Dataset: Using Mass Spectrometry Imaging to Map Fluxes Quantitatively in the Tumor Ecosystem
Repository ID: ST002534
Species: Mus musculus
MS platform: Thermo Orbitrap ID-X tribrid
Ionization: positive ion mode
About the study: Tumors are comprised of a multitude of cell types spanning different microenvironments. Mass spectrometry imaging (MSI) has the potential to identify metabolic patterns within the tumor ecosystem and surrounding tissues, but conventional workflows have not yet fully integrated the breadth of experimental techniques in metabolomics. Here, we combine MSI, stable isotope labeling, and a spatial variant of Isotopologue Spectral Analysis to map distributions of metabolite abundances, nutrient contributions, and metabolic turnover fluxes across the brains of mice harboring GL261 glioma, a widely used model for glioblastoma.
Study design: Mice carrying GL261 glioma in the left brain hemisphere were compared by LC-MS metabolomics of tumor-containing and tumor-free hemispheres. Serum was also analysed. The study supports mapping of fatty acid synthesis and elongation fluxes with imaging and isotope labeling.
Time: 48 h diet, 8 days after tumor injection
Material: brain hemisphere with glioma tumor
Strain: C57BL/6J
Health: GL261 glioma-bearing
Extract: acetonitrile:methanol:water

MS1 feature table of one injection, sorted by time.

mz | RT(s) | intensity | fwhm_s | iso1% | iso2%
171.113 | 443 | 6.6e4 | 131 | - | -
383.116 | 443 | 5.4e4 | 11 | 10 | -
262.051 | 443 | 4.7e4 | 28 | - | -
308.091 | 443 | 4.2e4 | 19 | - | -
98.984 | 443 | 4.2e4 | 13 | - | -
170.092 | 443 | 3.4e4 | 21 | 12 | -
176.971 | 443 | 3.3e4 | 28 | - | -
311.101 | 443 | 2.6e4 | 22 | - | -
190.107 | 443 | 1.9e4 | 9 | - | -
309.094 | 443 | 1.9e4 | 19 | - | -
616.177 | 443 | 1.4e4 | 13 | 41 | -
216.087 | 443 | 1.3e4 | 9 | - | -
132.102 | 443 | 1.2e4 | 19 | - | -
176.961 | 443 | 1.1e4 | 7 | - | -
116.071 | 443 | 9.9e3 | 19 | - | -
316.894 | 443 | 8.3e3 | 11 | - | -
157.074 | 443 | 7.8e3 | 11 | - | -
209.073 | 443 | 7.7e3 | 7 | - | -
131.118 | 443 | 7.4e3 | 20 | - | -
74.060 | 443 | 7.1e3 | 13 | - | -
188.070 | 443 | 6.6e3 | 72 | - | -
281.030 | 443 | 5.6e3 | 7 | - | -
109.076 | 443 | 5.1e3 | 72 | - | -
125.107 | 443 | 4.6e3 | 27 | - | -
246.036 | 443 | 4.4e3 | 7 | - | -
132.065 | 443 | 4.0e3 | 13 | - | -
83.060 | 445 | 6.3e4 | 15 | - | -
148.060 | 445 | 4.4e4 | 11 | - | -
146.116 | 445 | 4.1e4 | 15 | - | -
310.098 | 445 | 3.6e4 | 19 | - | -
138.091 | 445 | 2.4e4 | 19 | - | -
562.155 | 445 | 2.1e4 | 9 | 15 | -
283.019 | 445 | 1.6e4 | 9 | - | -
453.088 | 445 | 1.3e4 | 11 | - | -
286.029 | 445 | 1.3e4 | 9 | - | -
389.132 | 445 | 1.1e4 | 9 | - | -
145.133 | 445 | 1.1e4 | 9 | - | -
111.055 | 445 | 1.1e4 | 17 | - | -
123.964 | 445 | 1.0e4 | 22 | - | -
89.051 | 445 | 1.0e4 | 20 | - | -
284.022 | 445 | 9.9e3 | 9 | - | -
321.952 | 445 | 8.9e3 | 19 | - | -
74.096 | 445 | 8.8e3 | 11 | - | -
442.150 | 445 | 8.5e3 | 7 | - | -
213.073 | 445 | 8.2e3 | 9 | - | -
106.052 | 445 | 7.1e3 | 25 | - | -
285.026 | 445 | 6.8e3 | 9 | - | -
287.032 | 445 | 6.3e3 | 9 | - | -
264.047 | 445 | 5.8e3 | 11 | - | -
316.904 | 445 | 5.5e3 | 22 | - | -
367.066 | 445 | 5.4e3 | 46 | - | -
107.060 | 445 | 5.2e3 | 15 | - | -
531.233 | 445 | 4.6e3 | 15 | - | -
325.113 | 445 | 4.5e3 | 17 | - | -
262.046 | 445 | 4.4e3 | 15 | - | -
193.133 | 445 | 4.4e3 | 15 | - | -
198.124 | 445 | 4.2e3 | 9 | - | -
356.887 | 445 | 3.9e3 | 7 | - | -
134.045 | 445 | 3.9e3 | 9 | - | -
447.068 | 447 | 6.0e4 | 9 | 24 | -
84.044 | 447 | 2.8e4 | 21 | - | -
150.087 | 447 | 2.1e4 | 17 | - | -
150.067 | 447 | 1.7e4 | 9 | - | -
454.091 | 447 | 1.1e4 | 11 | - | -
134.083 | 447 | 1.1e4 | 9 | - | -
456.098 | 447 | 8.6e3 | 9 | - | -
450.078 | 447 | 7.2e3 | 9 | - | -
300.892 | 447 | 6.1e3 | 19 | - | -
285.121 | 447 | 5.8e3 | 23 | - | -
191.066 | 447 | 4.3e3 | 8 | - | -
90.021 | 447 | 4.2e3 | 30 | - | -
360.140 | 447 | 3.5e3 | 8 | - | -
120.081 | 447 | 3.2e3 | 11 | - | -
324.059 | 449 | 5.5e4 | 11 | 13 | -
346.041 | 449 | 1.2e4 | 11 | - | -
455.095 | 449 | 1.2e4 | 11 | - | -
452.085 | 449 | 1.2e4 | 8 | - | -
332.086 | 449 | 1.1e4 | 20 | - | -
333.089 | 449 | 7.1e3 | 20 | - | -
451.081 | 449 | 6.9e3 | 8 | - | -
262.140 | 449 | 6.7e3 | 15 | - | -
160.097 | 449 | 5.9e3 | 91 | - | -
534.243 | 449 | 5.7e3 | 13 | - | -
206.055 | 449 | 4.7e3 | 13 | - | -
331.133 | 449 | 4.0e3 | 13 | - | -
380.858 | 449 | 4.0e3 | 15 | - | -
127.073 | 451 | 4.1e4 | 123 | - | -
121.966 | 451 | 2.7e4 | 137 | - | -
80.049 | 451 | 2.1e4 | 23 | - | -
124.087 | 451 | 1.5e4 | 25 | - | -
93.040 | 451 | 1.2e4 | 8 | - | -
142.948 | 451 | 9.6e3 | 13 | - | -
157.074 | 451 | 9.4e3 | 15 | - | -
106.086 | 451 | 6.3e3 | 17 | - | -
151.096 | 451 | 5.5e3 | 36 | - | -
540.263 | 451 | 4.4e3 | 15 | - | -
401.151 | 453 | 1.6e4 | 12 | - | -
190.107 | 453 | 1.6e4 | 10 | - | -
406.168 | 453 | 1.4e4 | 13 | - | -
114.091 | 453 | 1.2e4 | 22 | - | -
84.081 | 453 | 1.1e4 | 8 | - | -
103.075 | 453 | 9.5e3 | 17 | - | -
182.190 | 453 | 6.7e3 | 36 | - | -
221.012 | 453 | 6.3e3 | 8 | - | -
220.935 | 453 | 5.2e3 | 11 | - | -
408.175 | 453 | 5.2e3 | 10 | - | -
158.081 | 453 | 4.8e3 | 51 | - | -
243.026 | 453 | 4.8e3 | 17 | - | -
82.052 | 453 | 4.7e3 | 32 | - | -
235.913 | 453 | 4.5e3 | 13 | - | -
96.044 | 453 | 4.1e3 | 36 | - | -
304.161 | 453 | 3.9e3 | 15 | - | -
102.127 | 455 | 7.7e4 | 17 | 15 | -
399.145 | 455 | 4.7e4 | 15 | 34 | -
245.057 | 455 | 3.8e4 | 12 | 27 | -
404.161 | 455 | 3.4e4 | 13 | - | -
81.044 | 455 | 3.0e4 | 8 | - | -
405.165 | 455 | 2.0e4 | 13 | - | -
402.155 | 455 | 1.6e4 | 13 | - | -
403.158 | 455 | 1.5e4 | 13 | - | -
233.144 | 455 | 1.3e4 | 10 | - | -
407.171 | 455 | 9.8e3 | 12 | - | -
376.971 | 455 | 9.0e3 | 8 | - | -
226.081 | 455 | 6.6e3 | 10 | - | -
89.115 | 455 | 6.4e3 | 36 | - | -
111.068 | 455 | 5.0e3 | 27 | - | -
261.030 | 455 | 4.3e3 | 8 | - | -
180.102 | 455 | 3.5e3 | 17 | - | -
226.085 | 457 | 4.3e4 | 12 | 16 | -
223.071 | 457 | 4.3e4 | 8 | 21 | 17
144.101 | 457 | 2.1e4 | 13 | - | -
277.159 | 457 | 2.0e4 | 10 | - | -
282.004 | 457 | 1.7e4 | 12 | - | -
245.027 | 457 | 1.6e4 | 13 | - | -
278.162 | 457 | 1.3e4 | 10 | - | -
279.165 | 457 | 1.3e4 | 12 | - | -
248.067 | 457 | 8.0e3 | 12 | - | -
284.000 | 457 | 7.2e3 | 10 | - | -
300.976 | 457 | 6.8e3 | 8 | - | -
398.953 | 457 | 5.7e3 | 8 | - | -
276.155 | 459 | 5.4e4 | 12 | - | -
152.056 | 459 | 3.2e4 | 8 | - | -
410.026 | 459 | 2.1e4 | 11 | - | -
88.022 | 459 | 2.0e4 | 12 | - | -
412.033 | 459 | 1.8e4 | 13 | - | -
408.020 | 459 | 1.6e4 | 12 | - | -
589.106 | 459 | 1.3e4 | 10 | - | -
593.119 | 459 | 1.2e4 | 10 | - | -
588.102 | 459 | 1.1e4 | 10 | - | -
591.113 | 459 | 1.1e4 | 11 | - | -
414.040 | 459 | 1.0e4 | 10 | - | -
592.116 | 459 | 9.9e3 | 10 | - | -
585.093 | 459 | 9.5e3 | 13 | - | -
235.004 | 459 | 7.8e3 | 12 | - | -
281.172 | 459 | 7.2e3 | 10 | - | -
280.169 | 459 | 6.9e3 | 12 | - | -
219.134 | 459 | 6.6e3 | 11 | - | -
597.071 | 459 | 4.7e3 | 8 | - | -
212.092 | 460 | 5.5e4 | 19 | - | -
405.010 | 460 | 4.9e4 | 11 | 35 | -
79.041 | 460 | 3.2e4 | 29 | - | -
411.030 | 460 | 2.3e4 | 10 | - | -
409.023 | 460 | 2.1e4 | 10 | - | -
158.154 | 460 | 2.0e4 | 27 | - | -
413.036 | 460 | 1.8e4 | 11 | - | -
407.016 | 460 | 1.7e4 | 11 | - | -
93.040 | 460 | 1.4e4 | 10 | - | -
590.109 | 460 | 1.4e4 | 10 | - | -
584.089 | 460 | 1.3e4 | 10 | - | -
586.096 | 460 | 1.0e4 | 8 | - | -
587.099 | 460 | 1.0e4 | 12 | - | -
115.087 | 460 | 7.8e3 | 17 | - | -
111.055 | 460 | 7.5e3 | 37 | - | -
131.118 | 460 | 7.0e3 | 29 | - | -
89.060 | 460 | 6.8e3 | 21 | - | -
72.081 | 460 | 6.6e3 | 31 | - | -
88.047 | 460 | 5.2e3 | 19 | - | -
147.113 | 460 | 5.2e3 | 13 | - | -
293.137 | 462 | 5.9e4 | 11 | - | -
294.140 | 462 | 3.4e4 | 10 | - | -
194.085 | 462 | 2.6e4 | 17 | - | -
198.027 | 462 | 2.0e4 | 10 | - | -
190.107 | 462 | 1.8e4 | 67 | - | -
154.063 | 462 | 1.7e4 | 11 | - | -
295.143 | 462 | 1.3e4 | 11 | - | -
92.035 | 462 | 1.2e4 | 13 | - | -
123.100 | 462 | 8.7e3 | 13 | - | -
112.087 | 462 | 4.6e3 | 28 | - | -
370.085 | 464 | 8.0e4 | 11 | - | -
386.047 | 464 | 5.9e4 | 11 | 22 | 20
371.089 | 464 | 5.4e4 | 11 | - | -
372.092 | 464 | 3.1e4 | 11 | 36 | -
153.060 | 464 | 2.9e4 | 11 | 14 | -
391.064 | 464 | 2.8e4 | 11 | 42 | -
130.159 | 464 | 1.6e4 | 19 | - | -
442.043 | 464 | 1.4e4 | 11 | - | -
389.057 | 464 | 1.3e4 | 10 | - | -
390.061 | 464 | 1.1e4 | 10 | - | -
155.067 | 464 | 1.0e4 | 8 | - | -
88.076 | 464 | 7.6e3 | 17 | - | -
